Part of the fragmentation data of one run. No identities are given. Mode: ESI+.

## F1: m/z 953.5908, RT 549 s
mz:201.1212, height:10;
mz:311.2768, height:10;
mz:313.2700, height:100;
mz:314.2725, height:42;
mz:355.2305, height:11;
mz:423.3627, height:10;
mz:451.3398, height:13;
mz:531.3992, height:10;
mz:532.4201, height:13;
mz:599.8308, height:10;
mz:611.4648, height:20;
mz:629.4717, height:15;
mz:693.4532, height:11;
mz:694.4734, height:13;
mz:773.5184, height:20;
mz:774.5168, height:13;
mz:786.3103, height:11;
mz:953.5820, height:18

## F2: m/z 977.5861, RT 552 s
mz:129.9882, height:7;
mz:169.1008, height:8;
mz:226.9479, height:18;
mz:239.2295, height:8;
mz:265.1943, height:7;
mz:293.0583, height:8;
mz:363.0830, height:7;
mz:405.1398, height:11;
mz:500.2336, height:8;
mz:559.2769, height:8;
mz:641.2205, height:7;
mz:659.2711, height:8;
mz:659.3591, height:25;
mz:660.3542, height:12;
mz:856.4089, height:8;
mz:974.5764, height:9;
mz:975.5676, height:84;
mz:977.5792, height:100

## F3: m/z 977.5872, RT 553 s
mz:180.1073, height:9;
mz:185.0984, height:9;
mz:213.1062, height:7;
mz:226.9533, height:15;
mz:282.2810, height:8;
mz:284.2874, height:8;
mz:466.5267, height:15;
mz:471.3826, height:9;
mz:659.3585, height:12;
mz:660.3580, height:9;
mz:702.8537, height:10;
mz:741.0262, height:8;
mz:792.3156, height:8;
mz:871.7471, height:8;
mz:900.0184, height:8;
mz:975.3815, height:10;
mz:975.5620, height:35;
mz:977.5779, height:100

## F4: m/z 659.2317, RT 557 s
mz:403.9881, height:10;
mz:419.2400, height:11;
mz:455.1959, height:12;
mz:485.1732, height:12;
mz:486.1803, height:11;
mz:491.2477, height:12;
mz:501.2378, height:13;
mz:510.2134, height:11;
mz:519.2322, height:18;
mz:521.3289, height:10;
mz:529.2178, height:15;
mz:537.2026, height:15;
mz:539.1954, height:14;
mz:555.2095, height:29;
mz:560.2093, height:15;
mz:572.2137, height:15;
mz:600.2034, height:12;
mz:659.2236, height:100

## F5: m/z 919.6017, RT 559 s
mz:226.9494, height:36;
mz:233.0279, height:20;
mz:264.8186, height:20;
mz:287.1369, height:23;
mz:288.9221, height:20;
mz:289.1875, height:23;
mz:308.8032, height:32;
mz:413.2690, height:22;
mz:435.3050, height:20;
mz:599.4878, height:20;
mz:615.4610, height:21;
mz:730.1348, height:21;
mz:789.9949, height:24;
mz:799.7842, height:21;
mz:851.5823, height:21;
mz:852.6105, height:20;
mz:916.5369, height:27;
mz:919.5947, height:100

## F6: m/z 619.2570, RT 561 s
mz:148.1141, height:12;
mz:211.1381, height:13;
mz:435.2203, height:30;
mz:449.2241, height:15;
mz:450.2400, height:14;
mz:460.2110, height:15;
mz:463.2158, height:23;
mz:477.2293, height:57;
mz:478.2334, height:21;
mz:521.2344, height:14;
mz:531.2311, height:13;
mz:533.2556, height:16;
mz:535.2280, height:14;
mz:550.2565, height:100;
mz:551.2584, height:41;
mz:559.2298, height:13;
mz:617.2342, height:15;
mz:617.4608, height:18

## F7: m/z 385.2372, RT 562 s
mz:140.1043, height:6;
mz:140.1471, height:7;
mz:168.0722, height:6;
mz:184.8872, height:7;
mz:250.9966, height:6;
mz:287.1263, height:7;
mz:318.7258, height:12;
mz:322.2029, height:6;
mz:363.7352, height:7;
mz:365.3425, height:7;
mz:379.1106, height:8;
mz:382.4543, height:7;
mz:382.9370, height:7;
mz:383.1924, height:9;
mz:383.2248, height:8;
mz:383.3148, height:6;
mz:383.4240, height:7;
mz:385.2344, height:100

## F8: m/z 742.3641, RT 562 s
mz:226.9483, height:13;
mz:385.2288, height:20;
mz:447.2500, height:14;
mz:476.2565, height:13;
mz:501.2274, height:22;
mz:513.2336, height:12;
mz:555.2012, height:13;
mz:580.3362, height:11;
mz:622.3204, height:11;
mz:623.3240, height:21;
mz:624.3267, height:17;
mz:634.3156, height:52;
mz:635.3243, height:21;
mz:650.3125, height:12;
mz:651.3156, height:22;
mz:724.3443, height:100;
mz:725.3517, height:57;
mz:726.3476, height:12

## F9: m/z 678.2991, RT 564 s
mz:163.1017, height:10;
mz:266.2831, height:16;
mz:334.1612, height:9;
mz:377.2090, height:15;
mz:447.2396, height:18;
mz:466.2265, height:20;
mz:482.4532, height:15;
mz:482.5305, height:14;
mz:500.4698, height:23;
mz:535.2337, height:10;
mz:600.4193, height:16;
mz:604.2604, height:26;
mz:605.2624, height:12;
mz:674.9168, height:11;
mz:675.4667, height:24;
mz:676.4428, height:15;
mz:676.4808, height:18;
mz:678.2918, height:100

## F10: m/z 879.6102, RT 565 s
mz:163.0686, height:9;
mz:233.0702, height:9;
mz:244.9360, height:10;
mz:309.2401, height:9;
mz:331.1014, height:10;
mz:420.3380, height:10;
mz:421.2933, height:9;
mz:423.8829, height:10;
mz:472.9059, height:10;
mz:482.2202, height:9;
mz:497.3031, height:10;
mz:521.3312, height:14;
mz:522.5997, height:17;
mz:559.4459, height:10;
mz:614.7545, height:9;
mz:876.5536, height:10;
mz:877.5762, height:10;
mz:879.5973, height:100

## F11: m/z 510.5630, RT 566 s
mz:163.0663, height:7;
mz:186.9552, height:7;
mz:226.9538, height:6;
mz:232.9611, height:6;
mz:254.2808, height:7;
mz:256.2614, height:11;
mz:282.3105, height:9;
mz:450.5037, height:9;
mz:470.3035, height:7;
mz:471.7936, height:7;
mz:492.5553, height:6;
mz:493.5469, height:9;
mz:502.3014, height:7;
mz:507.4079, height:9;
mz:508.3307, height:12;
mz:508.5727, height:63;
mz:508.8365, height:8;
mz:510.5605, height:100

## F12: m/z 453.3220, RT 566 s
mz:199.0581, height:5;
mz:200.2065, height:7;
mz:213.1645, height:7;
mz:217.1139, height:7;
mz:219.9352, height:5;
mz:233.1920, height:6;
mz:242.2836, height:8;
mz:317.2181, height:8;
mz:320.1206, height:7;
mz:329.1131, height:7;
mz:333.0493, height:6;
mz:387.1512, height:7;
mz:387.2531, height:7;
mz:431.1999, height:7;
mz:442.1872, height:6;
mz:451.2905, height:8;
mz:451.3531, height:6;
mz:453.3160, height:100

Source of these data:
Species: Cyanobacteria
Instrument: maXis
Study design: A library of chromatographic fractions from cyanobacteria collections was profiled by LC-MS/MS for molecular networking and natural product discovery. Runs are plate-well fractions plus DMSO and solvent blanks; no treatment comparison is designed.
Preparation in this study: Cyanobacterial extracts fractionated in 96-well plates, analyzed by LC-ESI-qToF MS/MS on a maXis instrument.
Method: LC-ESI-qToF MS/MS, maXis
Data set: Cyanobacteria
